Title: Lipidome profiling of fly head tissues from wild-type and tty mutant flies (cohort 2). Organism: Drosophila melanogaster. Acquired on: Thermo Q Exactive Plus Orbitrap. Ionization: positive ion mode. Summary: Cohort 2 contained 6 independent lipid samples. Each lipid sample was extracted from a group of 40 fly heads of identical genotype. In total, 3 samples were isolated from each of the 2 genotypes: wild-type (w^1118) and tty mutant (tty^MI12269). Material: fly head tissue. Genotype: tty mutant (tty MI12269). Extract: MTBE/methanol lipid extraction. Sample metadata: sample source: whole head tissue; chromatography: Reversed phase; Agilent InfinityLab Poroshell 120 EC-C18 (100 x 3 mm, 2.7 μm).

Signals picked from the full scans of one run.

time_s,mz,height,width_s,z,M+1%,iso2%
395,393.285,1.6e8,13,1,23,2
395,463.363,7.3e7,16,1,28,4
395,477.379,6.8e7,16,1,31,5
395,376.258,3.7e7,13,1,22,2
395,398.240,1.9e7,15,1,25,-
395,768.536,1.5e7,10,1,45,11
395,773.492,8.9e6,10,1,48,11
395,751.510,3.6e6,8,1,35,9
395,449.348,2.8e6,16,1,27,-
395,421.316,2.4e6,16,-,-,-
395,414.214,1.5e6,14,1,23,-
440,337.104,3.3e6,54,-,-,-
448,304.300,1.4e6,13,-,-,-
454,590.206,1.5e6,23,1,32,-
461,409.174,2.8e6,12,1,21,3
461,387.193,2.4e6,12,1,20,-
461,474.297,1.6e6,12,1,28,4
479,324.250,1.4e6,13,-,-,-
480,452.869,2.2e6,23,-,-,-
484,454.867,1.8e6,23,-,-,-
484,430.888,1.4e6,24,-,-,-
489,365.135,1.2e7,19,1,21,2
489,430.258,5.6e6,19,1,27,4
489,595.287,2.8e6,17,-,-,-
489,577.276,2.5e6,17,-,-,-
489,444.274,2.1e6,19,-,-,-
489,344.157,1.6e6,19,1,9,-
490,520.266,1.6e7,17,1,27,5
490,343.153,7.0e6,20,-,-,-
490,360.180,4.2e6,19,1,23,2
490,542.248,2.8e6,16,-,-,-
492,372.310,3.5e6,13,-,-,-
492,571.287,1.8e6,16,1,29,-
494,553.276,2.0e6,15,-,-,-
496,496.266,3.4e6,17,-,-,-
499,620.436,1.4e6,12,1,37,-
502,576.410,1.6e6,12,1,38,-
502,313.234,1.6e6,17,1,18,-
503,533.205,3.3e6,12,1,29,5
503,549.179,1.5e6,11,1,35,8
504,511.224,2.3e6,12,1,33,9
506,337.273,2.1e6,20,1,23,-
507,398.326,9.3e6,13,1,26,4
508,597.302,1.2e7,16,-,-,-
508,619.284,4.6e6,17,-,-,-
508,399.250,3.3e6,15,1,18,-
508,580.295,2.9e6,16,1,19,5
508,532.383,1.7e6,12,1,27,6
509,361.221,6.9e7,15,1,20,2
509,406.279,2.8e6,15,-,-,-
509,405.185,1.4e6,16,1,26,-
509,383.203,6.5e7,17,1,20,-
509,378.248,4.3e7,15,1,20,2
509,448.326,2.6e7,14,1,24,3
509,743.417,1.4e7,12,1,41,10
509,462.342,1.0e7,14,1,27,4
509,579.292,1.0e7,16,-,-,-
509,399.177,4.0e6,17,1,20,7
509,598.306,3.6e6,17,-,-,-
509,301.140,3.1e6,20,1,18,-
509,465.206,2.4e6,16,1,24,4
509,614.329,2.3e6,16,1,30,-
509,434.310,2.0e6,16,-,-,-
509,620.288,1.4e6,16,1,22,-
509,486.355,1.4e6,15,-,-,-
511,523.285,9.4e6,17,-,-,-
511,488.357,1.4e6,12,1,31,-
512,522.282,3.5e7,16,-,-,-
512,544.264,5.7e6,15,1,26,-
512,524.288,1.5e6,15,1,14,-
514,469.311,5.6e6,12,1,15,2
514,509.287,1.8e6,13,-,-,-
515,491.293,2.2e6,15,1,17,-
516,468.308,2.2e7,12,-,-,-
517,730.530,1.5e6,14,1,48,10
518,490.290,9.2e6,14,-,-,-
521,426.261,1.8e7,11,1,22,3
521,448.243,2.2e6,10,1,19,-
521,686.504,2.1e6,12,-,-,-
521,519.327,5.1e6,12,1,18,3
523,518.323,1.7e7,12,-,-,-
523,540.305,9.2e6,15,1,27,-
523,555.292,3.1e6,16,-,-,-
523,573.303,3.1e6,15,-,-,-
525,424.341,2.1e7,13,1,28,-
525,498.281,3.3e6,15,1,23,-
526,476.276,7.9e7,12,1,26,4
526,498.258,9.4e6,11,1,25,-
526,642.477,2.5e6,12,-,-,-
530,494.323,1.2e8,13,1,27,5
532,598.451,2.6e6,14,-,-,-
532,599.318,4.8e6,15,1,33,6
533,516.305,6.9e7,14,1,28,4
533,532.279,4.0e6,13,1,26,6
533,581.308,4.7e6,14,1,36,-
533,927.546,1.7e6,7,-,-,-
534,452.277,1.4e8,12,1,24,3
534,474.259,1.5e7,12,1,22,-
534,399.271,1.6e6,12,1,25,-
534,621.300,1.5e6,16,-,-,-
534,967.574,1.5e6,7,1,58,14
534,395.399,1.4e6,11,1,26,-
535,903.546,2.5e6,9,1,45,16
537,524.297,2.4e7,16,1,26,5
537,403.232,8.8e6,12,1,21,3
537,490.337,2.2e6,11,1,27,-
537,554.425,2.5e6,13,1,35,-
538,425.214,4.8e6,11,-,-,-
538,546.279,3.4e6,17,-,-,-
540,400.342,2.9e7,11,1,26,3
540,482.323,8.5e6,11,1,26,4
540,504.305,4.9e6,9,1,26,5
540,355.245,1.5e6,12,1,19,-
542,323.219,5.9e6,13,1,18,2
542,929.561,1.9e6,7,1,52,-
543,337.273,2.4e6,17,1,25,-
546,440.277,3.1e6,11,-,-,-
547,520.339,2.5e8,13,1,29,5
547,542.321,1.2e8,17,1,30,5
547,304.248,1.2e7,13,1,16,-
547,309.203,7.5e6,14,1,16,-
547,558.295,7.2e6,16,1,29,5
547,1061.652,5.1e6,7,1,60,22
547,301.237,3.6e6,14,1,22,-
547,510.400,2.1e6,13,1,28,-
547,1039.671,1.7e6,8,1,61,19
548,504.323,3.1e6,27,1,41,7
549,624.324,2.4e6,12,-,-,-
552,997.624,2.1e6,8,-,-,-
553,508.339,3.4e6,12,1,29,7
553,522.256,2.3e6,18,1,27,-
554,478.292,3.6e8,13,1,26,4
554,955.577,1.5e7,9,1,50,16
554,1019.606,5.6e6,9,1,55,18
554,466.373,1.6e6,14,-,-,-
554,501.277,9.6e6,14,-,-,-
554,311.219,2.1e6,14,-,-,-
554,516.248,1.6e6,12,1,27,11
555,530.321,1.8e6,13,-,-,-
556,500.274,4.0e7,13,-,-,-
556,426.357,3.6e7,12,1,28,4
556,977.559,2.5e6,10,1,55,18
556,502.280,1.5e6,13,1,15,-
560,466.292,4.0e6,13,1,24,4
564,995.606,2.0e6,8,1,63,-
564,1013.653,2.0e6,11,1,58,-
564,534.295,4.9e6,15,-,-,-
565,496.339,1.6e8,13,1,27,4
565,518.321,8.3e7,15,1,28,4
566,600.324,1.6e6,11,-,-,-
569,526.313,4.8e6,16,1,30,-
569,931.577,2.6e6,6,1,44,-
572,498.256,1.5e6,15,-,-,-
573,454.292,2.2e8,12,1,24,4
573,476.274,2.6e7,12,1,22,-
573,907.577,7.6e6,8,1,48,12
573,971.606,3.1e6,7,1,53,18
573,436.282,2.0e6,12,1,30,-
576,529.398,7.0e6,13,1,29,5
576,339.289,1.8e6,18,1,24,-
577,551.380,4.0e6,16,-,-,-
577,997.621,2.2e6,13,1,53,16
578,522.355,1.2e8,14,1,29,5
579,544.337,7.1e7,16,1,29,5
579,560.310,4.0e6,15,-,-,-
579,320.279,3.5e6,12,1,21,-
580,325.234,1.9e7,15,1,18,-
580,341.208,1.6e6,15,1,21,11
580,413.319,1.4e6,13,1,27,-
580,303.252,9.7e6,12,1,20,-
582,510.355,3.2e6,18,-,-,-
583,933.593,4.8e6,7,1,46,15
583,370.295,1.7e6,12,1,26,-
585,481.310,7.5e7,13,1,16,2
585,959.608,1.1e7,9,1,53,16
585,1023.637,3.7e6,7,1,63,17
585,518.264,1.7e6,11,1,29,-
586,480.308,2.9e8,13,-,-,-
586,981.590,2.1e6,11,1,50,20
587,502.290,3.3e7,13,1,25,4
587,315.174,2.1e6,13,1,24,-
587,375.250,4.2e6,13,-,-,-
589,532.337,2.0e6,18,-,-,-
592,524.272,2.1e6,19,1,27,-
592,351.250,4.0e7,12,1,20,-
592,311.258,3.5e6,12,1,20,3
593,329.268,1.2e7,11,1,20,2
593,346.295,9.3e6,12,1,22,2
593,428.373,4.8e6,11,-,-,-
594,367.224,4.0e6,11,1,19,8
597,440.313,6.0e6,12,-,-,-
597,468.308,3.2e6,21,1,25,-
597,393.333,3.1e6,11,1,23,3
599,441.317,1.4e6,12,1,15,-
605,339.250,1.8e6,17,1,19,-
609,675.260,2.4e6,11,1,38,-
609,369.161,1.5e6,11,1,31,3
610,654.331,1.3e7,11,1,37,8
610,659.286,1.2e7,11,1,37,-
610,637.305,8.8e6,12,1,37,8
610,724.409,6.2e6,12,1,43,10
610,738.425,4.1e6,11,1,43,10
610,682.362,1.7e6,12,1,41,9
614,372.311,1.0e7,12,1,25,2
614,355.284,4.6e6,11,1,23,3
614,377.266,2.3e7,13,1,23,3
615,393.240,2.5e6,13,1,23,8
617,425.302,1.4e6,32,-,-,-
619,524.371,1.8e7,14,1,30,-
624,482.324,9.1e7,12,1,27,4
624,546.352,1.2e7,8,1,29,5
624,504.305,1.2e7,13,1,28,4
624,503.456,5.2e6,15,1,35,5
624,963.640,1.4e6,9,1,45,15
629,526.287,1.6e6,16,1,27,6
632,323.195,1.2e7,13,1,20,2
632,601.420,2.0e6,6,1,41,8
632,563.348,1.7e6,11,-,-,-
632,405.198,1.4e6,13,-,-,-
633,301.213,1.2e7,12,1,22,-
633,313.273,2.8e6,11,1,22,2
634,353.266,2.6e7,11,1,21,2
634,331.284,7.7e6,11,1,20,2
634,348.310,4.5e6,11,1,19,2
634,369.240,1.5e6,11,1,21,-
635,317.187,2.9e6,13,-,-,-
638,508.339,1.6e6,13,-,-,-
644,456.404,2.3e6,15,-,-,-
644,381.198,1.7e6,9,1,23,-
645,339.289,2.9e6,11,1,24,-
647,374.326,1.1e7,11,1,25,2
647,357.299,9.2e6,11,1,23,2
647,380.284,8.6e6,12,-,-,-
648,379.281,3.7e7,12,-,-,-
649,395.255,2.6e6,13,1,24,7
649,517.472,1.8e6,16,-,-,-
650,468.345,1.6e8,12,1,26,4
650,490.326,2.9e7,15,1,25,-
650,935.681,3.1e6,9,1,44,17
650,510.391,1.6e6,12,1,31,7
650,532.373,1.4e6,8,1,29,5
652,539.348,1.9e6,10,1,31,6
658,512.308,3.2e6,18,1,25,-
663,325.211,2.9e7,12,1,19,-
663,605.451,7.4e6,11,1,39,8
663,565.364,2.4e6,11,1,34,6
663,407.214,2.3e6,16,-,-,-
664,303.229,8.2e6,12,1,20,1
664,627.433,3.0e6,11,1,41,10
664,341.185,1.5e6,12,-,-,-
664,319.203,1.4e6,19,1,21,9
665,531.488,3.3e6,13,-,-,-
669,408.308,5.3e6,10,1,26,-
670,519.488,2.6e6,10,1,35,6
677,972.472,5.8e6,7,1,64,20
677,923.322,2.9e6,13,1,61,20
677,986.487,2.9e6,9,1,62,20
679,930.424,1.9e6,11,1,55,18
681,411.299,1.7e6,13,1,25,33
682,907.349,2.0e7,13,1,60,17
682,902.394,1.2e7,12,1,57,17
682,885.367,9.9e6,13,1,58,17
682,907.850,3.1e6,9,1,25,-
682,904.871,2.6e6,7,2,114,-
685,301.211,6.1e6,10,1,18,-
687,381.297,4.1e6,13,1,23,-
687,383.213,1.8e6,10,-,-,-
687,432.331,1.7e6,14,1,24,4
695,609.482,1.4e6,10,1,38,9
696,327.227,2.2e7,11,1,20,2
696,484.436,4.6e6,12,1,33,-
696,409.230,3.1e6,12,1,21,-
698,310.274,7.5e6,10,-,-,-
699,358.308,1.8e6,11,-,-,-
700,496.376,9.4e6,13,1,29,5
700,315.229,6.5e6,10,-,-,-
700,780.480,4.5e6,16,1,49,13
700,311.277,1.6e6,9,-,-,-
701,518.358,3.3e6,12,1,28,5
702,802.462,1.7e6,17,-,-,-
704,413.266,4.4e6,10,1,26,3
705,391.284,6.4e6,12,1,26,3
705,559.519,1.6e6,13,1,35,-
705,492.404,1.5e6,12,-,-,-
705,478.389,3.8e6,12,1,33,5
708,393.297,5.0e6,13,1,25,3
708,388.342,1.6e6,13,1,26,3
708,371.315,6.5e6,13,1,24,-
710,458.420,3.9e6,13,1,30,-
710,472.436,1.4e6,14,1,30,5
713,874.543,1.6e6,13,1,51,16
718,782.496,1.4e7,16,1,47,12
718,804.477,5.2e6,16,1,47,-
718,826.459,1.6e6,15,1,44,-
721,367.318,1.3e7,10,1,24,3
721,362.362,2.2e6,11,1,22,-
722,345.336,2.5e6,11,1,25,-
726,850.543,1.7e6,15,-,-,-
727,376.297,3.3e6,11,1,24,7
727,393.333,1.5e6,12,-,-,-
728,425.446,2.1e6,8,1,29,-
729,312.289,8.8e6,10,1,21,2
730,697.657,5.4e6,9,1,47,12
730,383.399,5.2e6,13,-,-,-
730,758.495,2.5e6,18,1,47,12
730,338.341,9.8e7,11,1,25,3
730,360.323,8.1e7,12,1,25,3
730,675.675,3.7e6,8,1,48,10
731,317.244,8.8e6,10,1,21,2
731,881.513,3.8e6,12,1,51,14
731,585.239,2.2e6,10,1,27,-
731,859.532,1.8e6,11,1,50,15
732,876.558,5.9e6,13,1,52,14
732,599.502,2.6e6,13,1,40,-
732,442.326,1.5e6,10,1,29,-
733,329.242,4.0e6,10,1,20,-
733,590.195,1.7e6,11,-,-,-
734,460.362,1.7e6,11,1,27,5
738,784.511,1.7e7,15,1,46,-
738,806.493,6.6e6,15,1,44,-
738,828.475,1.5e6,13,1,47,12
739,399.346,2.0e6,15,-,-,-
739,421.328,1.9e6,13,1,27,-
741,512.467,1.7e6,14,1,34,6
741,857.514,3.3e6,12,1,49,-
741,441.297,3.1e6,22,-,-,-
743,852.558,4.1e6,12,-,-,-
743,835.532,1.8e6,12,1,49,-
744,853.562,2.0e6,13,-,-,-
747,760.511,5.2e6,17,1,45,-
747,419.315,4.7e6,25,1,30,-
747,631.480,3.4e6,12,-,-,-
747,506.420,3.2e6,18,1,36,6
747,575.503,3.0e6,16,1,41,9
748,883.529,4.7e6,13,1,49,-
749,878.574,7.0e6,14,1,49,15
749,601.518,3.4e6,16,-,-,-
749,861.547,2.5e6,13,1,51,-
749,764.542,2.0e6,11,1,41,-
751,710.516,3.5e6,10,1,39,9
751,688.535,2.0e6,11,1,41,-
753,602.522,1.6e6,16,-,-,-
755,787.530,7.8e6,17,-,-,-
755,522.597,5.1e6,11,1,38,8
755,728.521,2.8e6,11,1,41,-
755,448.326,2.6e6,79,1,28,-
755,678.506,1.8e6,11,-,-,-
758,633.496,1.7e7,12,1,38,8
758,786.527,1.7e7,17,-,-,-
758,808.509,5.8e6,18,-,-,-
758,655.477,5.0e6,12,1,37,8
759,809.512,2.7e6,18,1,27,-
760,479.370,1.4e7,11,1,30,5
760,474.415,6.7e6,11,1,30,-
760,439.378,3.9e6,11,1,29,5
760,788.533,2.1e6,16,-,-,-
760,495.344,1.6e6,11,-,-,-
762,736.490,3.4e6,11,1,45,12
762,686.475,2.1e6,11,1,42,9
763,395.349,7.7e6,10,1,25,3
763,390.393,2.3e6,11,1,24,-
763,373.367,2.0e6,11,1,27,3
764,705.525,7.3e6,14,1,24,4
765,340.357,2.1e6,11,1,28,4
765,754.537,4.9e6,12,1,50,13
766,704.521,1.7e7,14,-,-,-
766,726.503,5.0e6,13,1,41,7
766,801.551,3.9e6,12,1,47,14
766,806.506,1.8e6,10,1,57,-
766,776.519,1.4e6,16,1,52,-
766,379.354,1.5e6,11,1,25,-
767,618.226,3.8e6,11,1,29,4
769,613.271,6.7e6,11,1,26,4
769,684.456,3.8e6,11,1,42,-
769,762.527,3.1e6,15,1,46,-
770,712.490,5.6e6,11,1,43,-
770,429.372,1.9e6,11,-,-,-
770,635.512,1.7e6,12,1,46,-
770,734.472,1.5e6,10,1,44,-
771,662.474,1.5e7,12,1,39,-
772,880.590,1.9e6,12,-,-,-
773,506.389,4.7e6,11,1,19,-
773,500.430,1.1e7,12,1,31,5
774,465.393,3.0e6,12,1,32,7
775,730.537,6.8e7,13,1,46,12
775,752.519,2.3e7,12,1,44,9
775,788.542,1.6e7,16,1,48,14
775,505.385,1.5e7,11,-,-,-
775,780.553,1.3e7,11,-,-,-
775,810.524,4.9e6,14,1,48,14
775,802.534,4.5e6,10,1,45,-
775,493.386,2.0e6,8,1,31,-
776,781.556,6.2e6,12,1,28,-
776,488.430,1.4e6,11,1,29,6
777,677.522,5.1e6,11,1,44,8
779,760.487,5.6e6,10,1,46,11
779,710.472,6.8e6,12,1,39,6
779,718.537,3.4e6,13,1,45,-
780,688.490,3.5e7,12,1,40,10
780,738.506,2.7e7,11,1,45,12
